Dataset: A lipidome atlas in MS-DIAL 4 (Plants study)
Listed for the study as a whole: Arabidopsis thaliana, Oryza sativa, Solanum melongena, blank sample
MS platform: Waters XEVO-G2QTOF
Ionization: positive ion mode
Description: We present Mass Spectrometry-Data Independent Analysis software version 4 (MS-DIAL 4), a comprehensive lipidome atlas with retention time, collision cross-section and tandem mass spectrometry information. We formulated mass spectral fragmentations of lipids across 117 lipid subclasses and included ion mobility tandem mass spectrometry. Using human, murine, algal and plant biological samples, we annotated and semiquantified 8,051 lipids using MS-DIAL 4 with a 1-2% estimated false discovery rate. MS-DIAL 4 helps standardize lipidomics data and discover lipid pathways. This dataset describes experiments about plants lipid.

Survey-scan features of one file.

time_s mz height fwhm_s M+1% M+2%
754 418.242 3.5e2 2 - -
754 241.202 3.4e2 3 - -
754 130.052 3.3e2 2 - -
754 971.965 6.6e2 1 - -
754 139.046 4.4e2 2 - -
754 198.160 6.0e2 2 - -
755 209.081 3.2e2 3 - -
755 128.108 5.5e2 3 - -
755 714.512 3.0e2 2 - -
755 156.115 3.7e2 2 - -
755 371.311 3.2e2 2 - -
755 428.388 3.1e2 2 - -
755 1077.018 3.0e2 2 - -
756 149.023 1.5e3 5 - -
756 228.192 6.1e2 4 - -
756 535.430 3.5e2 2 - -
756 419.320 3.4e2 2 - -
756 279.101 2.8e2 2 - -
756 185.116 3.5e2 2 - -
756 444.398 2.8e2 4 - -
756 190.958 1.3e3 8 - -
756 171.152 5.0e2 2 - -
756 934.935 4.3e2 3 - -
756 158.156 3.7e2 4 - -
756 151.097 6.6e2 7 - -
756 436.342 5.0e2 5 - -
756 381.300 3.0e2 3 - -
757 279.161 8.6e2 3 - -
757 114.091 6.1e2 8 - -
757 139.121 4.0e2 4 - -
757 163.134 3.1e2 2 - -
757 118.086 4.3e2 2 - -
757 225.196 2.8e2 2 - -
757 392.288 2.3e3 11 15 -
757 111.092 8.6e2 11 - -
757 139.043 4.2e2 5 - -
757 428.382 3.5e2 2 43 -
757 241.207 3.0e2 3 - -
757 449.346 5.6e2 5 - -
757 872.581 4.5e2 3 - -
